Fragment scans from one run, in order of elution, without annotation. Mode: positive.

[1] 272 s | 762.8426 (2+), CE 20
strong (>30%): 762.8408
medium (5-30%): 204.0861 116.0699 138.0543 628.9356 85.0278 109.0272 366.1418 321.0796 145.0956 159.0739 738.6833 143.0815 764.3486 128.0391 168.0659 374.1654 598.9536 82.0652 749.3835 855.4164 143.1168 448.2236 655.8022 149.0692 458.1964 219.1483 319.0875

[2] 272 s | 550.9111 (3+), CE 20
strong (>30%): 582.7847 85.0296 664.8102 501.7602 664.3128 72.0801 116.0689 530.1854 86.0306 227.0176 259.1115 583.2874 144.0617 744.8323
medium (5-30%): 389.1926 143.0782 292.0919 270.5367 543.5947 335.1425 439.2249 573.7876 745.3352 197.0461 346.1857 510.4711 388.8634 295.1501

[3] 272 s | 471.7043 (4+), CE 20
strong (>30%): 110.0703 217.0801 44.0491 181.0590 547.5833 547.2461 504.8962 154.0479
medium (5-30%): 245.0755 523.9000 523.5715 129.1013 60.0436 613.2861 199.0690 555.2726 612.7827 648.8038 517.5638 548.3085 541.2480 102.0536 225.0980 189.0838 173.0902 524.2325 70.0650 145.0598

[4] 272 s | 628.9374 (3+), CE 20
strong (>30%): 628.9369 217.0795
medium (5-30%): 245.0751 820.3686 44.0489 820.8650 70.0649 110.0700 181.0589 157.0602 821.3727 547.5861 267.1035 756.8375 198.0875 785.3511 547.2471 616.5950 590.2624 129.1015 622.9386 622.5961 648.3076 785.8463 155.0928 183.0743
weak (<5%): 84.0802 252.1072

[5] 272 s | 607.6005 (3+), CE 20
strong (>30%): 499.9009 607.6002 499.5661 500.5699 554.2521 586.7949 749.3495 69.0330 70.0662 748.8423
medium (5-30%): 171.0751 553.9147 85.0296 167.0807 230.1135 547.9159 609.5953 445.8824 830.3625 57.0333 587.7980 242.1496 143.0798 173.0891 553.5845 829.8796 532.4390 445.5513

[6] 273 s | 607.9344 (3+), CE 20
strong (>30%): 607.9307 391.5322 171.0743 586.7932 748.8410 445.5450 499.5667 116.0695 749.3453
medium (5-30%): 499.9016 609.9302 61.0278 553.5807 127.0361 143.0804 391.8686 587.2936 86.0596 45.0331 217.0792 85.0261 55.0176 578.9080 405.5213 500.2348 139.0862 667.8211 145.0967

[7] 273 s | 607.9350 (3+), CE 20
strong (>30%): 607.9340 499.5648 499.8996 749.3446 748.8479 116.0685 85.0273 500.2334 586.7950 171.0749
medium (5-30%): 553.9177 445.5485 143.0802 445.8831 553.5863 145.0974 86.0599 830.3770 53.0395 145.0493 587.2954 554.2557 43.0182 117.0760 668.8210 392.2023 391.5340 791.8569

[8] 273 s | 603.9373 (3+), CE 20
strong (>30%): 607.6017 743.3552 580.8056 145.0486 743.8570 145.0966 742.8506 45.0332
medium (5-30%): 597.9304 97.0267 495.9049 44.0492 229.0278 471.9550 489.8912 387.5408 824.3770 128.0697 84.0796 589.2888 144.0639 322.1438 586.7914 391.5307 499.2558 661.8209 510.5745 214.0687

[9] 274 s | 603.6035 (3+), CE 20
strong (>30%): 742.8491 495.8980 61.0272 743.3477 45.0325 580.7980 824.3713 85.0280 764.3520 823.8823 145.0464 200.0979 487.5631 113.0777 390.1826 592.0314 229.0676 526.4851 742.8970 536.2615 510.2398 43.0182 142.0474 740.3667 181.0468 365.1338 743.8521 132.0664

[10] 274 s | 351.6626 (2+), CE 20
strong (>30%): 110.0702 56.0487 72.0797 176.0679 129.1015 374.1778 175.0409 328.1053 156.0728
medium (5-30%): 133.0312 151.0846 270.0720 520.2507 65.0375 70.0271 210.5786 219.0647 111.0744 230.0438 295.1479 85.0638 158.0568 456.5402 264.0287 306.1560 41.0378 168.1003 183.1105

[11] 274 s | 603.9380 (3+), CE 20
strong (>30%): 742.8492 607.5994 603.9376 580.8011 748.8378 445.5449 61.0283 45.0335 499.5641 73.0281 127.0388 435.5629 824.8822 743.3543 85.0289 581.3024 225.0854 493.5638 220.1084 135.0297 824.3748 388.2005 468.2227 475.5501 391.5338 202.0496 1049.6938
medium (5-30%): 217.0589

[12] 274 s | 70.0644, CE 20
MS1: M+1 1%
strong (>30%): 41.0380 42.0336 43.0536 70.0653
medium (5-30%): 52.0106

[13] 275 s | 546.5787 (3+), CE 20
strong (>30%): 495.2638 657.3126 85.0277 576.2898 495.7650 145.0968 657.8136 61.0280 69.0324 738.3395 256.1648 116.0688 145.0511
medium (5-30%): 576.7881 97.0267 330.5110 43.0176 138.0559 171.0757 127.0397 639.8082 70.0657 738.8108 96.0430 534.2645 673.2893 268.0841 146.0526

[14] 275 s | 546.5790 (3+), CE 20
strong (>30%): 495.2622 576.2878 85.0285 145.0489
medium (5-30%): 43.0169 657.3132 495.7620 127.0391 116.0699 61.0275 57.0321 657.8152 109.0256 69.0330 41.0382 658.3147 139.0867 738.3400 989.5266 91.0390 738.8354 145.0951 486.2617 82.0656 73.0273 70.0648 516.2720 171.0763

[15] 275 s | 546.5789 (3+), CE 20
strong (>30%): 657.3129 657.8163 145.0481 85.0282 495.2618 495.7617 576.2922 127.0384 738.3326 658.3137 145.0966 41.0382 576.7881 70.0650 437.7307
medium (5-30%): 69.0332 171.0743 61.0270 384.8640 185.0914 496.2670 43.0183 738.8439 73.0292 989.5134 86.0294 549.2720 256.1645

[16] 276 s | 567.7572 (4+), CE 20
strong (>30%): 70.0652 563.2557 613.6204 563.0027 655.2962 567.7561 189.0852
medium (5-30%): 71.0681 84.0435 283.1040 563.7587 601.2556 515.9810 655.6209 676.2983 225.0969 646.9462 86.0598 655.9443 116.0686 349.1105 102.0528 750.6660 286.1402 408.6865 449.9583 655.9692 623.9541

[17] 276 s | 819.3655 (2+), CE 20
strong (>30%): 819.3653
medium (5-30%): 145.0469 116.0704 366.1325 136.0764 127.0486 545.5196 738.3478 234.1456 820.8728 428.8015 444.8215 354.1174 438.2336 261.0837 145.0956 711.2946 657.8211 214.0685 204.0848 638.6373 821.8539 461.7329 482.1573 654.2258 70.0630 168.0647 903.0556

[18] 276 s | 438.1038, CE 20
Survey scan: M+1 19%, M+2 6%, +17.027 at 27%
strong (>30%): 114.0647
medium (5-30%): 45.0324 217.1169 60.0428 121.0261 196.0572 84.0406 130.0495 274.0878 204.0844 263.0817 220.1006 402.1954 116.0694 312.0745 54.0318 155.0789 374.1527 201.0708 136.0377 42.0409 102.0518 245.0742 110.0694 199.1185 216.0320 181.0635 187.0724

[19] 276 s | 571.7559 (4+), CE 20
strong (>30%): 163.0602 70.0647 189.0858 567.5063 515.7323 619.2842
medium (5-30%): 197.0960 44.0486 286.1369 515.4758 204.0843 687.6303 681.6404 693.2959 785.8575 43.0411 195.3618 520.4843 128.0800 675.3006 70.0745 181.0596 592.9465 549.2404 395.1344 511.4768 655.6650 696.3126

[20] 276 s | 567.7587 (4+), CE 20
strong (>30%): 70.0645 563.2563 189.0860 613.6201 567.7588 563.0069 564.0104 655.6292 84.0440 563.5050 613.9553 86.0596 655.9610
medium (5-30%): 661.2971 286.1390 563.7537 650.2781 713.9923 226.0823 675.6447 656.2897 655.3017 367.1234 56.0490 682.3026 777.3677 544.9257 187.0684

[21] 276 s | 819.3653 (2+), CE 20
strong (>30%): 819.3647
medium (5-30%): 820.8681 138.0543 116.0676 817.3213 171.0746 117.0737 145.0961 746.3352 60.0428 204.0822 315.2022 495.2701 498.7637 714.9918 493.7319 989.5159 428.7242 530.2540 366.1297 817.2967 122.0602 197.0437 586.3063 284.1589 454.7386 641.3279 820.9037

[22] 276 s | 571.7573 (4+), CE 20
strong (>30%): 70.0662 163.0605 189.0853 286.1337 681.3081 56.0486 187.0702 567.2549 612.2754 655.2848 619.2829 254.1115 660.6213 84.0413 567.0087 508.7224 295.1033 538.9937 44.0507 548.9941 630.8203 411.1675 488.0912 640.3064 159.0760 516.2216 524.5796 185.0909

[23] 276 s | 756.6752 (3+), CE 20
strong (>30%): 756.6745
medium (5-30%): 751.0013 751.3358 286.1395 204.0863 173.0893 265.0913 138.0532 449.1345 274.0894 170.0813 145.0458 84.0436 724.4885 415.1543 470.2383 320.1663
weak (<5%): 366.1303 226.0996 356.1912 75.0434 194.0898 322.1164 372.1862 428.1510 459.7128 485.2410 220.1425

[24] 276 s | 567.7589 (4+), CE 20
strong (>30%): 70.0646 563.0038 189.0849 655.6250 567.7597 563.5053 563.2575
medium (5-30%): 613.9536 86.0601 283.1028 675.6420 649.9607 181.0580 226.0810 613.6226 687.9733 129.1018 655.3001 120.0799 550.9305 661.6308 56.0495 520.7339 286.1377 520.4931 650.6167 141.1024 563.7524

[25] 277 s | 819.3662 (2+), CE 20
strong (>30%): 819.3644
medium (5-30%): 495.2609 820.8793 145.0474 45.0332 713.6528 203.1053 204.0844 762.3000 274.0927 657.8132 116.0693 85.0274 285.1538 242.1129 556.2284 195.0754 736.8822 821.3698 495.2280 506.2110 438.7367 205.0860 531.7565 551.2754 61.0274 554.3031 822.3013

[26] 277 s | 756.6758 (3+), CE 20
strong (>30%): 756.6755
medium (5-30%): 70.0649 204.0841 226.0802 127.0856 274.0912 750.6651 751.0048 751.3357 530.0831 646.8192 243.1085 1013.9454 609.2501 692.0105 129.1009 150.0512 664.6218 685.6132 846.9105 638.8477 758.8633 410.1644 693.6454 126.0548 356.1878 345.1830 548.5305

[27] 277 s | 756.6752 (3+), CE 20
strong (>30%): 756.6765
medium (5-30%): 286.1363 292.1010 84.0429 411.1597 171.0753 572.8348 367.1195 180.0757 58.0657 186.0757 85.0291 168.0645 397.5250 359.2045 551.2682 613.9678 885.7347 116.0691 327.1503 330.1364 241.1185 406.1417 758.8272 777.3566 181.0784 226.1507 798.4099

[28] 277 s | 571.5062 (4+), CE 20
strong (>30%): 70.0651 163.0586 567.2523 567.0096 718.9838 189.0845 138.0539 693.8097 83.0611 512.6242 778.3643 167.0293 211.1195 1160.3008 680.9748 265.0885
medium (5-30%): 518.2354 618.9549 484.8943 355.1804 86.0598 167.0566 185.1017 56.0489 187.0709 166.0836 699.3116 271.1338

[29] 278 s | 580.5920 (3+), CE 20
strong (>30%): 274.0902 292.1012 574.5889 86.0592 116.0701 812.3536 286.1389 727.3206 287.0955 217.1171 812.8507 70.0643 691.3245 197.0414 166.0485 173.0900 189.0851 230.0738 358.1294 129.1013
medium (5-30%): 121.0270 184.0703 138.0536 698.8093 60.0432 43.0181 755.8489 713.6511

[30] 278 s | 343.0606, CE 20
strong (>30%): 167.0305 60.0441 167.0555 70.0654 43.0529 244.0515 53.0381 123.0538 129.1000 150.0873 343.0657
medium (5-30%): 126.9708 140.0689 43.0168 201.0730 124.0552 289.1471 57.0691 107.0515 135.0661 168.1014 197.0899 148.0765 166.0284 172.1084 300.0284 200.1264 221.1280

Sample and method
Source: Homo sapiens
Instrument: Bruker TIMS tof MS
Preparation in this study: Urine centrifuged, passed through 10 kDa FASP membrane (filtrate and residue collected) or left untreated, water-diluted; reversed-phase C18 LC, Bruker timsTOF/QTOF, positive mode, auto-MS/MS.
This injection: extract: FASP residue (concentrate); material: urine; chromatography: Reversed phase; Bruker Intensity Solo 1.8 C18-2 (2.1 × 100 mm 1.8 μm 90 Å)
Study: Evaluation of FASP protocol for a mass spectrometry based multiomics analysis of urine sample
